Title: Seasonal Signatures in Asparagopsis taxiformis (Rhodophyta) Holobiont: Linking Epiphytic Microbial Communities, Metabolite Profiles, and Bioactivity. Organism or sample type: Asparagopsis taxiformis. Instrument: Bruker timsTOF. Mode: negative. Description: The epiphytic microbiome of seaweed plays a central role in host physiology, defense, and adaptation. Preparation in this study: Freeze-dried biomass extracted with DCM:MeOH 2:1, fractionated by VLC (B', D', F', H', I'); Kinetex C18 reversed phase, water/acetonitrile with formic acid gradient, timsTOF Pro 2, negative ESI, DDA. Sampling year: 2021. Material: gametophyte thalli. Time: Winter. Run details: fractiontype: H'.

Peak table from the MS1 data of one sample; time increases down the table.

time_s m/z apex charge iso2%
638 885.5371 1.2e3 - -
640 805.5112 4.5e3 1 -
640 328.2861 3.1e3 - -
640 734.3106 2.7e3 - -
640 363.1854 2.3e3 - -
640 565.4475 2.0e3 - -
640 781.4694 1.8e3 - -
640 421.1489 1.6e3 - -
640 101.9341 1.2e3 - -
642 403.3252 4.3e3 - -
642 595.4381 3.9e3 - -
642 977.3679 2.9e3 - -
642 627.4653 2.8e3 - -
642 533.4561 2.0e3 - -
642 717.4743 1.8e3 - -
642 418.3434 1.7e3 - -
644 409.3116 4.4e3 - -
644 423.4213 3.8e3 - -
644 736.2894 3.7e3 - -
644 759.6183 3.5e3 - -
644 344.2811 3.1e3 - -
644 501.4165 3.1e3 1 -
644 695.4310 3.0e3 - -
644 282.2806 2.9e3 - -
644 435.8487 2.6e3 - -
644 611.3846 2.5e3 - -
644 775.5571 2.2e3 - -
644 578.4207 2.2e3 - -
644 841.5694 1.9e3 - -
644 927.3522 1.9e3 - -
644 588.4480 1.8e3 - -
644 680.4772 1.8e3 - -
644 789.5735 1.7e3 - -
644 991.3847 1.7e3 - -
644 691.2884 1.7e3 - -
644 703.4596 1.5e3 - -
644 196.8428 1.2e3 - -
645 724.4569 3.8e3 - -
645 218.8313 3.4e3 - -
645 614.3584 3.4e3 - -
645 732.2957 3.0e3 - -
645 555.2674 2.9e3 1 -
645 214.8352 2.8e3 - -
645 141.0172 2.6e3 - -
645 583.4378 2.4e3 - -
645 367.1629 2.3e3 - -
645 481.3029 2.2e3 - -
645 585.2241 2.2e3 - -
645 365.2188 2.0e3 - -
645 451.3803 1.9e3 - -
645 613.3297 1.9e3 - -
645 579.4239 1.8e3 - -
645 491.3749 1.5e3 - -
645 625.3995 1.4e3 - -
645 827.5574 1.4e3 - -
645 764.5804 1.2e3 - -
645 487.3653 1.2e3 - -
647 539.3272 3.4e3 - -
647 730.6280 2.9e3 - -
647 339.3276 2.8e3 - -
647 735.5277 2.7e3 1 40
647 607.4575 2.2e3 - -
647 717.6104 2.2e3 - -
647 425.3635 1.8e3 - -
647 715.5369 1.7e3 - -
647 531.3742 1.7e3 - -
647 1013.6046 1.5e3 - -
647 653.3601 1.2e3 - -
649 491.3233 4.3e3 - -
649 762.5811 4.1e3 - -
649 673.5062 3.3e3 - -
649 542.4432 3.3e3 - -
649 621.4813 3.0e3 - -
649 905.4622 2.1e3 - -
649 404.3279 1.5e3 - -
649 473.2837 1.2e3 - -
651 877.4525 3.9e3 - -
651 907.4685 3.6e3 - -
651 717.4372 3.2e3 - -
651 299.0451 3.0e3 - -
651 253.0936 2.5e3 - -
651 409.3690 1.8e3 - -
651 236.1059 1.6e3 - -
651 680.3197 1.1e3 - -
653 569.3292 4.1e3 - -
653 681.4127 3.5e3 1 -
653 773.5349 3.1e3 - -
653 765.5565 2.6e3 - -
653 669.6060 1.9e3 - -
653 591.4642 1.8e3 - -
653 603.4637 1.6e3 - -
653 446.2421 1.4e3 - -
655 221.0675 3.8e3 - -
655 737.4688 3.3e3 - -
655 479.3055 3.0e3 1 -
655 669.4095 2.6e3 - -
655 645.5135 2.2e3 - -
655 699.5414 2.0e3 - -
655 514.3612 2.0e3 - -
655 689.5163 1.9e3 - -
655 425.1859 1.6e3 - -
655 739.4746 1.6e3 - -
655 562.4427 1.5e3 - -
655 103.0038 1.3e3 - -
657 701.5433 4.3e3 1 41
657 807.4827 3.7e3 - -
657 638.2880 3.3e3 - -
657 835.5198 3.0e3 - -
657 719.5520 2.8e3 1 -
657 845.6371 2.6e3 1 -
657 657.3361 2.2e3 - -
657 288.7791 2.2e3 - -
657 725.4534 2.2e3 - -
657 174.0774 2.1e3 - -
657 320.9981 2.0e3 - -
657 715.4194 2.0e3 - -
657 909.4326 1.8e3 - -
657 755.4291 1.6e3 - -
657 809.4839 1.4e3 - -
657 301.2182 1.4e3 - -
657 705.5074 1.3e3 - -
657 591.2025 1.2e3 - -
659 525.3109 4.3e3 1 -
659 419.1518 3.5e3 - -
659 755.5288 3.1e3 1 52
659 121.0296 2.9e3 - -
659 550.3863 2.6e3 - -
659 515.2822 2.4e3 - -
659 939.4550 2.0e3 - -
659 555.3100 1.8e3 - -
659 710.2661 1.8e3 - -
659 773.6335 1.7e3 - -
659 766.5595 1.4e3 - -
659 196.9104 1.4e3 - -
659 569.2828 1.2e3 - -
661 578.2698 3.9e3 1 -
661 444.2450 3.7e3 - -
661 561.4450 3.2e3 - -
661 763.5790 2.8e3 1 -
661 443.1418 2.6e3 - -
661 571.3269 2.5e3 - -
661 717.5713 2.4e3 1 -
661 738.4718 2.4e3 - -
661 647.3070 2.2e3 - -
661 553.3120 2.0e3 - -
661 720.4920 2.0e3 - -
661 570.3316 2.0e3 - -
661 718.6105 1.9e3 - -
661 328.2861 1.8e3 - -
661 681.4842 1.5e3 - -
661 779.5742 1.4e3 - -
661 731.6278 1.3e3 - -
661 601.3557 1.2e3 - -
661 646.5159 1.2e3 - -
662 537.3937 3.5e3 1 38
662 485.2715 3.4e3 1 51
662 172.8432 3.4e3 - -
662 871.4572 3.4e3 1 109
662 731.4424 3.1e3 1 60
662 383.1752 2.9e3 - -
662 357.3198 2.8e3 - -
662 732.3312 2.7e3 - -
662 723.4966 2.5e3 1 -
662 536.3832 2.3e3 - -
662 455.2715 2.2e3 - -
662 144.9649 2.1e3 - -
662 311.1175 2.0e3 - -
662 615.3625 2.0e3 - -
662 170.8451 1.9e3 - -
662 158.9393 1.9e3 - -
662 853.5680 1.8e3 - -
662 452.0177 1.8e3 - -
662 517.2819 1.8e3 - -
662 641.4584 1.7e3 - -
662 194.9063 1.5e3 - -
662 115.0402 1.4e3 - -
664 875.4541 3.2e3 - -
664 585.3606 2.1e3 - -
664 746.3470 2.0e3 - -
664 174.8412 1.8e3 - -
664 631.5080 1.7e3 - -
664 343.2677 1.5e3 - -
664 601.4489 1.5e3 - -
664 196.8429 1.3e3 - -
664 420.1532 1.3e3 - -
666 425.3639 3.4e3 - -
666 756.5709 3.0e3 - -
666 721.4725 2.3e3 - -
666 115.9208 2.1e3 - -
666 250.1455 2.0e3 - -
666 129.0558 1.9e3 - -
666 171.1028 1.7e3 - -
666 493.3895 1.7e3 - -
666 581.5259 1.6e3 - -
666 722.4996 1.6e3 - -
667 655.5523 3.6e3 - -
667 569.4425 2.7e3 - -
667 615.4640 2.0e3 - -
667 101.9338 1.8e3 - -
667 874.5064 1.5e3 - -
667 735.4871 1.5e3 - -
667 679.2755 1.3e3 - -
669 127.0015 3.4e3 - -
669 806.5587 2.5e3 - -
669 760.6211 2.3e3 - -
669 747.5451 1.6e3 - -
671 919.4458 4.5e3 1 -
671 1029.3992 3.0e3 1 62
671 965.4478 2.8e3 - -
671 1043.4157 2.3e3 - -
671 805.5471 1.9e3 - -
671 818.5641 1.9e3 - -
671 746.5418 1.9e3 - -
671 565.4470 1.9e3 - -
671 433.2638 1.6e3 - -
673 873.5042 2.2e3 - -
673 656.5557 1.8e3 - -
673 477.3886 1.8e3 - -
673 1012.5586 1.6e3 - -
673 684.3704 1.3e3 - -
674 557.3693 2.5e3 - -
674 642.5420 2.2e3 - -
674 368.3045 1.9e3 - -
674 486.3088 1.4e3 - -
675 497.4326 3.3e3 - -
675 549.4529 2.6e3 - -
675 639.4480 2.1e3 - -
675 595.4533 2.0e3 - -
675 907.5632 1.6e3 - -
676 554.4792 1.7e3 - -
676 320.9986 1.7e3 - -
681 672.2737 4.4e3 1 -
681 326.2703 2.0e3 - -
681 709.5049 1.3e3 - -
682 135.8950 2.5e3 - -
682 476.2768 2.4e3 - -
682 391.0220 1.7e3 - -
684 640.3032 3.1e3 - -
684 529.4628 2.4e3 - -
684 496.2828 1.6e3 - -
688 511.4488 2.8e3 - -
689 339.3275 1.8e3 - -
691 720.2950 1.7e3 - -
692 367.1611 1.0e3 - -
694 695.4274 1.5e3 - -
695 973.5662 4.0e3 1 53
695 196.9026 3.5e3 - -
695 161.1007 1.4e3 - -
697 615.4642 1.5e3 - -
698 154.9476 4.1e3 - -
699 156.9437 1.5e3 - -
699 325.3115 1.3e3 - -
700 237.9161 4.0e3 - -
700 378.8528 3.2e3 - -
700 320.8812 2.2e3 - -
700 100.9681 1.9e3 - -
700 174.9542 1.5e3 - -
702 240.9086 3.7e3 - -
702 376.8571 3.6e3 - -
702 180.9409 3.2e3 - -
702 298.8796 2.1e3 - -
702 416.8150 2.0e3 - -
702 234.9213 1.2e3 - -
703 198.8976 4.4e3 - -
703 178.9453 4.4e3 - -
703 176.9496 2.8e3 - -
703 239.9118 2.2e3 - -
703 316.8897 1.9e3 - -
703 374.8605 1.4e3 - -
704 278.8719 3.4e3 - -
704 135.8949 2.7e3 - -
704 356.8489 1.6e3 - -
704 290.9040 1.1e3 - -
705 277.8752 3.2e3 - -
705 134.9733 2.1e3 - -
705 314.8946 1.4e3 - -
706 158.9391 2.6e3 - -
707 354.8555 3.1e3 - -
708 274.8804 2.2e3 - -
711 119.9471 1.7e3 - -
714 246.8984 4.3e3 - -
715 180.9266 2.1e3 - -
715 248.8956 1.5e3 - -
716 286.8911 3.6e3 - -
717 392.8561 3.7e3 - -
717 567.4633 1.8e3 - -
717 288.8884 1.8e3 - -
717 120.9489 1.4e3 - -
720 118.9519 4.3e3 - -
720 176.8954 3.3e3 - -
720 116.9726 1.9e3 - -
720 498.8188 1.4e3 - -
721 226.8304 1.8e3 - -
721 240.8713 1.8e3 - -
722 138.9106 2.1e3 - -
722 390.8320 2.0e3 - -
723 310.8781 4.0e3 - -
725 456.8347 3.6e3 - -
725 118.9269 3.0e3 - -
725 540.8203 2.2e3 - -
725 726.7480 1.7e3 - -
725 450.8318 1.1e3 - -
726 355.8739 2.5e3 - -
726 178.9030 2.1e3 - -
726 284.8675 2.1e3 - -
726 192.9115 1.9e3 - -
726 456.8039 1.9e3 - -
727 840.6995 1.9e3 - -
727 556.7996 1.5e3 - -
727 732.7530 1.3e3 - -
727 162.8934 1.2e3 - -
728 640.7815 2.8e3 - -
728 350.8396 2.0e3 - -
728 482.8710 1.8e3 - -
728 758.7525 1.3e3 - -
730 632.7944 4.1e3 - -
730 693.7631 2.0e3 - -
730 395.8515 1.7e3 - -
731 140.9783 3.9e3 - -
731 244.9061 2.9e3 - -
731 620.7854 2.9e3 - -
731 246.9426 2.2e3 - -
731 331.8944 1.8e3 - -
731 428.8385 1.6e3 - -
731 864.7158 1.4e3 - -
732 162.9602 4.4e3 - -
732 579.8122 4.4e3 1 -
732 408.8558 3.7e3 - -
732 685.7767 3.1e3 - -
732 474.8479 1.9e3 - -
732 746.7443 1.8e3 - -
732 401.3706 1.6e3 - -
732 160.9496 1.5e3 - -
732 690.7589 1.4e3 - -
732 626.7909 1.4e3 - -
732 425.8485 1.4e3 - -
732 637.7773 1.1e3 - -
733 141.0170 4.2e3 - -
733 384.8764 3.7e3 - -
733 376.9068 3.7e3 - -
733 375.8702 3.5e3 - -
733 416.8995 3.0e3 - -
733 930.6897 2.6e3 - -
733 628.7710 2.4e3 - -
733 562.7999 2.2e3 - -
733 738.7583 2.1e3 - -
733 673.7666 2.0e3 - -
733 381.8739 1.9e3 - -
733 734.7359 1.9e3 - -
733 771.7437 1.8e3 - -
733 662.7683 1.8e3 - -
733 534.8168 1.5e3 - -
734 665.7798 4.4e3 - -
734 417.8613 3.3e3 - -
734 522.8065 2.7e3 - -
734 587.7989 2.4e3 - -
734 166.9574 2.2e3 - -
734 368.8848 1.9e3 - -
734 629.7888 1.5e3 - -
734 348.3890 1.3e3 - -
735 434.8551 3.6e3 - -
735 244.8751 3.3e3 - -
735 559.8153 3.3e3 - -
735 567.8021 1.7e3 - -
735 679.7720 1.5e3 - -
735 668.7659 1.3e3 - -
736 373.8854 2.6e3 - -
736 375.8558 2.5e3 - -
736 178.9631 2.0e3 - -
736 641.7777 1.9e3 - -
736 588.7952 1.4e3 - -
737 310.9352 2.9e3 - -
737 270.9428 2.3e3 - -
737 476.8367 2.0e3 - -
737 428.8556 1.8e3 - -
737 646.7860 1.6e3 - -
737 694.7599 1.6e3 - -
737 608.7918 1.3e3 - -
738 328.8857 1.6e3 - -
738 184.9681 1.5e3 - -
739 385.8703 1.4e3 - -
740 555.8095 2.0e3 - -
740 376.8664 1.7e3 - -
740 142.9963 1.7e3 - -
740 410.8599 1.6e3 - -
740 429.8477 1.5e3 - -
740 576.8048 1.4e3 - -
741 272.8836 3.8e3 - -
741 458.8273 2.5e3 - -
741 449.8444 1.7e3 - -
741 596.7852 1.5e3 - -
741 662.7712 1.4e3 - -
742 564.7915 2.4e3 - -
742 393.8577 1.6e3 - -
742 470.8394 1.6e3 - -
743 402.8687 1.6e3 - -
743 482.8310 1.6e3 - -
744 396.8621 2.2e3 - -
745 204.9708 2.1e3 - -
745 670.7564 2.0e3 - -
